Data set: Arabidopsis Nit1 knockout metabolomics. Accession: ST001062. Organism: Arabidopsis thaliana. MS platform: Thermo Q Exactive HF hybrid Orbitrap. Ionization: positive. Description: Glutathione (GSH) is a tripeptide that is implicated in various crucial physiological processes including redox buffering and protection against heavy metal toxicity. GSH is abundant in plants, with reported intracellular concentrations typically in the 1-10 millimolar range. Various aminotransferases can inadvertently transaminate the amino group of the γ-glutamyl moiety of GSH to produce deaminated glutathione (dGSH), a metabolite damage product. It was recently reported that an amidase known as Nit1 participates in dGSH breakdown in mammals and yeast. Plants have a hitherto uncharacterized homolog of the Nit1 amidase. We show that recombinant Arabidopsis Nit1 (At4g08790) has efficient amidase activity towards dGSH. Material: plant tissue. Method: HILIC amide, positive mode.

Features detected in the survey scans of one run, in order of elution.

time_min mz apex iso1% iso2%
8.46 455.1924 1.6e6 - -
8.46 248.0610 1.1e6 - -
8.47 259.2521 2.8e6 - -
8.47 98.9844 2.7e6 - -
8.47 253.1201 2.7e6 - -
8.47 256.9761 2.7e6 - -
8.47 64.7769 2.6e6 - -
8.47 64.7780 1.7e6 - -
8.47 166.0632 9.3e5 - -
8.48 125.0003 5.7e6 - -
8.49 393.1274 7.2e6 - -
8.49 184.0735 5.0e6 - -
8.49 293.1460 4.3e6 - -
8.49 144.9211 2.1e6 - -
8.49 102.0551 4.7e6 - -
8.49 149.2800 2.1e6 - -
8.49 185.0325 1.8e6 - -
8.50 135.0813 6.2e6 - -
8.50 169.0586 2.5e6 - -
8.50 256.9693 2.1e6 - -
8.50 151.1016 1.8e6 - -
8.51 131.0472 2.8e6 - -
8.51 129.0659 2.0e6 - -
8.51 146.5871 1.6e6 - -
8.51 147.5679 1.6e6 - -
8.51 171.0765 6.0e6 - -
8.51 316.1872 2.2e6 - -
8.51 258.0761 2.0e6 - -
8.51 147.0615 1.6e6 - -
8.52 356.1191 3.3e6 - -
8.52 485.1618 2.1e6 - -
8.52 129.0370 1.3e6 - -
8.53 344.0915 7.2e6 12 -
8.53 203.1028 9.3e5 - -
8.54 134.0560 4.4e6 - -
8.54 212.1758 3.8e6 - -
8.54 258.2173 3.0e6 - -
8.54 230.1865 2.6e6 - -
8.54 278.1167 1.6e6 - -
8.55 61.0399 4.1e6 - -
8.55 83.0604 2.4e6 - -
8.55 147.1079 2.0e6 - -
8.55 444.1349 1.3e6 - -
8.55 323.1311 1.3e6 - -
8.55 147.0893 1.1e6 - -
8.55 243.0974 9.4e5 - -
8.55 375.0988 9.3e5 - -
8.56 266.1239 4.1e6 - -
8.56 199.0439 2.5e6 - -
8.56 280.1391 2.1e6 - -
8.56 261.1083 1.4e6 - -
8.56 107.0470 1.4e6 - -
8.56 219.0977 7.5e6 - -
8.56 244.1295 6.5e6 7 -
8.56 457.1124 3.3e6 - -
8.56 256.1298 1.9e6 - -
8.56 175.1079 1.8e6 - -
8.56 346.1249 1.6e6 - -
8.56 215.0179 1.6e6 - -
8.56 245.1133 1.5e6 - -
8.56 172.0718 1.2e6 - -
8.56 448.1665 1.1e6 - -
8.57 142.0977 2.0e6 - -
8.57 251.1060 1.5e6 - -
8.57 102.1279 1.1e6 - -
8.57 152.0918 9.5e5 - -
8.58 286.2128 1.5e6 - -
8.58 100.1122 1.3e6 - -
8.59 305.1348 7.4e6 12 -
8.59 231.1455 3.1e6 - -
8.59 265.1033 2.7e6 - -
8.59 294.1661 1.2e6 - -
8.59 185.0325 1.4e6 - -
8.59 242.1868 1.3e6 - -
8.59 230.1140 1.0e6 - -
8.59 439.1317 9.3e5 - -
8.60 379.1114 1.1e6 - -
8.60 260.0705 1.1e6 - -
8.61 141.0006 1.7e6 - -
8.61 233.1132 1.6e6 - -
8.62 100.0758 7.3e6 8 -
8.62 265.1146 5.5e6 - -
8.62 74.0237 4.9e6 - -
8.62 98.0238 1.8e6 - -
8.62 132.6398 8.9e5 - -
8.62 155.0428 6.5e6 - -
8.62 134.0580 5.2e6 - -
8.62 171.0168 3.2e6 - -
8.62 70.0289 2.9e6 - -
8.62 199.1888 1.2e6 - -
8.62 131.2060 9.9e5 - -
8.62 134.9555 9.3e5 - -
8.63 278.1172 1.2e6 - -
8.63 133.4829 8.8e5 - -
8.63 156.0770 8.8e5 - -
8.64 175.1192 2.7e6 - -
8.64 475.1778 2.2e6 - -
8.64 381.0800 1.4e6 - -
8.64 360.1399 1.2e6 - -
8.64 162.0762 6.6e6 - -
8.64 150.0762 4.3e6 - -
8.64 180.0868 3.1e6 - -
8.64 365.1058 2.4e6 - -
8.64 163.0714 1.4e6 - -
8.64 280.1032 1.3e6 - -
8.64 302.1352 9.5e5 - -
8.64 144.0658 8.9e5 - -
8.65 148.5559 9.9e5 - -
8.66 86.0571 9.8e5 - -
8.66 133.0684 5.3e6 - -
8.66 124.0394 3.6e6 - -
8.66 147.5657 2.0e6 - -
8.66 150.0730 1.7e6 - -
8.66 148.5585 1.6e6 - -
8.66 105.0740 1.3e6 - -
8.67 149.0577 7.3e6 - -
8.67 145.8833 2.5e6 - -
8.67 150.2863 2.4e6 - -
8.67 87.0633 2.0e6 - -
8.67 153.0918 1.5e6 - -
8.68 131.0340 4.6e6 - -
8.68 116.0707 4.0e6 - -
8.68 85.0285 2.4e6 - -
8.68 293.1170 1.7e6 - -
8.68 279.1013 1.7e6 - -
8.68 264.1081 1.4e6 - -
8.68 124.0395 7.7e6 - -
8.68 323.1937 4.8e6 - -
8.68 218.1137 3.6e6 - -
8.68 171.0764 2.8e6 - -
8.68 490.1768 1.6e6 - -
8.68 361.1837 1.4e6 - -
8.68 170.0424 1.3e6 - -
8.68 425.2034 1.1e6 - -
8.69 228.1709 4.7e6 - -
8.69 305.1346 1.8e6 - -
8.69 290.0807 1.0e6 - -
8.70 214.1664 6.6e6 10 -
8.70 172.1447 2.7e6 - -
8.70 201.1599 2.1e6 - -
8.70 163.0901 9.0e5 - -
8.71 116.0707 7.6e6 - -
8.71 177.1002 6.6e6 6 -
8.71 214.0592 6.5e6 - -
8.71 198.0850 5.9e6 - -
8.71 280.0852 4.3e6 - -
8.71 321.1772 4.0e6 12 -
8.71 70.0652 3.7e6 - -
8.71 115.0867 3.4e6 - -
8.71 114.0551 3.0e6 - -
8.71 133.0973 2.5e6 - -
8.71 368.7341 2.3e6 45 -
8.71 160.0739 2.0e6 - -
8.71 130.0976 1.9e6 - -
8.71 373.1815 1.7e6 - -
8.71 98.0602 1.5e6 - -
8.71 142.0977 1.4e6 - -
8.71 158.0926 1.2e6 - -
8.71 218.0664 1.1e6 - -
8.71 141.0659 9.3e5 - -
8.72 100.0758 7.6e6 - -
8.72 61.0399 9.2e5 - -
8.73 232.2023 2.7e6 - -
8.73 261.1561 1.7e6 - -
8.73 441.1552 1.2e6 - -
8.73 250.0924 1.0e6 - -
8.73 288.2034 9.0e5 - -
8.73 328.1507 8.9e5 - -
8.74 198.0970 2.0e6 - -
8.75 171.1493 5.7e6 11 -
8.75 301.1697 3.5e6 12 -
8.75 456.1631 2.5e6 16 -
8.75 202.1665 2.3e6 - -
8.75 291.1303 2.2e6 - -
8.75 210.0799 1.9e6 - -
8.75 391.1594 1.7e6 - -
8.75 189.1732 1.6e6 - -
8.75 230.1139 1.2e6 - -
8.75 254.0193 1.0e6 - -
8.76 164.0919 4.3e6 10 -
8.76 431.1197 3.4e6 - -
8.76 74.0965 2.7e6 - -
8.76 315.1012 2.5e6 - -
8.76 277.1398 2.0e6 20 -
8.76 198.0529 1.8e6 - -
8.76 238.0923 9.4e5 - -
8.76 74.0601 9.4e5 - -
8.77 282.1187 6.1e6 13 -
8.77 244.2023 4.6e6 13 -
8.77 277.1874 3.4e6 12 -
8.77 124.0871 1.7e6 - -
8.77 238.0454 1.6e6 - -
8.77 322.1072 1.4e6 - -
8.78 252.1081 8.1e6 10 -
8.78 280.1031 6.9e6 11 -
8.78 221.1135 5.8e6 9 -
8.78 309.1297 5.6e6 12 -
8.78 428.0983 4.8e6 17 10
8.78 234.0975 3.3e6 11 -
8.78 279.1687 1.3e6 31 -
8.78 333.1774 1.1e6 - -
8.78 296.1345 1.0e6 - -
8.78 262.0925 9.7e5 - -
8.79 246.0611 2.2e6 13 -
8.79 321.1297 2.1e6 - -
8.79 507.1018 1.6e6 - -
8.79 72.0809 2.3e6 - -
8.79 214.0779 9.2e5 - -
8.81 615.2419 5.0e6 32 -
8.81 286.1134 9.2e5 - -
8.81 66.0684 5.8e6 - -
8.81 129.3126 2.8e6 - -
8.82 577.4693 1.5e6 - -
8.83 97.0762 5.5e6 - -
8.83 130.7171 5.5e6 - -
8.83 131.5430 5.5e6 - -
8.83 132.9835 4.3e6 - -
8.83 129.3144 4.1e6 - -
8.83 248.2083 2.1e6 - -
8.83 189.1731 2.0e6 - -
8.83 299.2249 1.4e6 - -
8.83 73.0636 1.2e6 - -
8.84 132.9818 3.4e6 - -
8.84 433.2651 2.6e6 - -
8.84 115.0997 2.2e6 - -
8.85 360.1504 5.8e6 12 -
8.85 173.0211 4.0e6 - -
8.85 297.2280 3.6e6 - -
8.85 261.2513 2.8e6 - -
8.85 333.2725 2.7e6 - -
8.85 162.0763 2.1e6 - -
8.85 98.9843 1.9e6 - -
8.85 187.1443 1.4e6 - -
8.85 388.2322 1.3e6 - -
8.86 131.1155 1.5e6 - -
8.87 524.5215 3.0e6 - -
8.87 131.1416 2.7e6 - -
8.87 180.0868 1.6e6 - -
8.87 608.3143 1.5e6 - -
8.88 131.1552 3.4e6 - -
8.88 131.1005 3.0e6 - -
8.88 478.1922 1.4e6 - -
8.88 146.1652 1.5e6 - -
8.89 328.2111 1.0e6 - -
8.91 289.1509 7.4e6 13 -
8.91 287.1353 2.2e6 - -
8.91 233.1610 1.6e6 - -
8.91 170.0926 3.7e6 - -
8.91 301.1146 2.6e6 13 -
8.92 202.1916 6.9e6 11 -
8.92 176.1031 3.5e6 8 -
8.92 252.1080 2.2e6 15 -
8.92 172.0718 1.6e6 - -
8.92 159.0765 1.2e6 - -
8.92 151.6256 9.3e5 - -
8.92 234.0975 9.2e5 - -
8.93 161.1398 6.8e6 6 -
8.93 214.0778 1.0e6 - -
8.93 74.0965 2.3e6 - -
8.93 168.9898 2.0e6 - -
8.94 615.1757 1.5e6 26 -
8.94 77.0210 1.4e6 - -
8.94 77.0225 9.3e5 - -
8.95 198.0892 5.7e6 6 -
8.95 84.0445 3.0e6 - -
8.95 330.0734 1.5e6 22 -
8.95 296.0977 1.2e6 - -
8.95 175.1190 1.1e6 - -
8.95 282.1184 9.3e5 - -
8.95 477.1419 9.1e5 - -
8.95 259.1139 8.9e5 - -
8.96 156.0421 2.6e6 - -
8.96 338.1085 1.8e6 - -
8.96 286.1134 1.6e6 6 -
8.96 204.1477 1.4e6 - -
8.96 273.1084 1.2e6 - -
8.96 256.1295 1.1e6 - -
8.96 321.1293 1.0e6 - -
8.96 288.0651 1.0e6 - -
8.96 174.1603 8.1e6 9 -
8.96 205.0821 8.0e6 8 -
8.96 231.0979 6.3e6 - -
8.96 291.1189 3.1e6 13 -
8.96 266.0874 1.1e6 - -
8.97 325.0434 4.5e6 10 -
8.98 212.1049 4.3e6 8 13
8.98 491.1577 1.3e6 - -
8.98 187.1442 7.4e6 11 -
8.98 339.1085 7.2e6 8 -
8.98 746.2350 1.3e6 - -
8.98 238.0921 9.5e5 - -
8.99 258.1452 3.7e6 - -
9.00 314.1955 2.1e6 - -
9.00 381.1553 1.8e6 12 -
9.01 90.0551 1.7e6 - -
9.01 188.1508 3.0e6 - -
9.01 184.1179 2.7e6 - -
9.01 187.0711 1.8e6 - -
9.01 184.0945 1.3e6 - -
9.01 164.0741 1.0e6 - -
9.02 184.0914 1.8e6 - -
9.02 184.7604 1.2e6 - -
9.03 206.0553 3.1e6 - -
9.03 222.0294 2.0e6 - -
9.03 91.7848 1.9e6 - -
9.03 104.1071 1.7e6 - -
9.04 206.1523 5.2e6 29 -
9.04 193.1319 3.7e6 20 -
9.04 91.7829 3.5e6 - -
9.04 233.1611 3.2e6 - -
9.04 98.9842 3.1e6 - -
9.05 74.0238 4.7e6 9 -
9.05 187.1619 2.2e6 - -
9.05 492.1958 1.8e6 - -
9.05 199.1317 1.1e6 - -
9.05 171.1494 8.9e5 - -
9.06 185.0708 6.4e6 - -
9.06 124.9999 5.9e6 - -
9.06 219.1706 5.4e6 - -
9.06 289.1510 3.5e6 - -
9.06 304.1508 3.4e6 - -
9.06 86.0965 3.1e6 - -
9.06 184.7632 3.0e6 - -
9.06 183.3874 2.8e6 - -
9.06 119.0532 2.8e6 - -
9.06 181.0590 2.4e6 - -
9.06 187.1646 2.2e6 - -
9.06 91.0583 4.3e6 - -
9.06 136.0574 2.6e6 - -
9.06 236.6478 1.8e6 - -
9.06 70.0289 1.6e6 - -
9.06 279.1012 1.1e6 - -
9.07 323.1087 2.3e6 - -
9.07 181.0615 1.5e6 - -
9.08 348.0706 1.2e6 - -
9.08 261.0543 2.2e6 - -
9.09 273.1084 4.7e6 - -
9.09 77.2806 3.3e6 - -
9.09 233.6551 2.9e6 - -
9.09 219.0978 2.2e6 - -
9.09 77.2820 1.9e6 - -
9.09 162.0761 1.9e6 - -
9.09 166.0712 1.2e6 - -
9.09 279.1189 9.1e5 - -
9.10 180.0870 1.4e6 - -
9.10 72.0809 5.7e6 - -
9.10 60.0559 1.8e6 - -
9.10 97.0762 1.5e6 - -
9.10 66.0684 1.4e6 - -
9.10 132.9830 1.1e6 - -
9.10 260.1972 1.1e6 - -
9.11 359.2282 1.6e6 - -
9.11 129.3136 1.1e6 - -
9.12 300.1194 5.8e6 15 -
9.12 118.0652 2.3e6 - -
9.12 163.0714 2.0e6 - -
9.13 205.0822 7.6e6 7 -
9.13 172.1208 4.5e6 14 -
9.13 343.2343 2.7e6 16 -
9.13 174.1602 1.4e6 - -
9.13 221.0852 9.2e5 - -
9.13 226.6471 1.3e6 41 -
9.14 130.0864 2.6e6 - -
9.15 142.0265 4.9e6 - -
9.15 277.1033 4.3e6 - -
9.15 128.0706 3.7e6 - -
9.15 106.0500 2.4e6 - -
9.15 61.0399 1.2e6 - -
9.15 410.1664 1.1e6 - -
9.15 88.0758 4.7e6 - -
9.15 252.1079 4.1e6 11 -
9.15 270.1006 1.6e6 - -
9.15 360.1505 1.2e6 - -
9.15 190.1319 9.0e5 - -
9.15 178.1207 8.9e5 - -
9.16 88.0394 4.6e6 - -
9.16 130.0864 7.6e6 7 -
9.16 238.0923 6.3e6 10 -
9.16 190.1574 5.2e6 - -
9.16 276.1193 5.0e6 12 -
9.16 84.0809 2.5e6 - -
9.17 337.1610 1.4e6 - -
9.18 266.0874 3.8e6 - -
9.18 184.0280 2.6e6 - -
9.18 248.0768 1.8e6 - -
9.18 233.1609 1.3e6 - -
9.19 259.0928 2.2e6 - -
9.19 395.1302 1.3e6 - -
9.19 232.0817 9.3e5 - -
9.19 251.0957 9.2e5 - -
9.19 328.1064 2.5e6 - -
9.19 244.1660 1.4e6 - -
9.19 360.0706 9.6e5 - -
9.20 124.0960 1.0e6 - -
9.21 250.0924 8.3e6 - -
9.21 177.0872 6.5e6 5 -
9.21 434.1872 5.7e6 13 -
9.21 118.0864 2.7e6 - -
9.21 203.0665 1.9e6 - -
9.21 550.1985 1.7e6 22 -
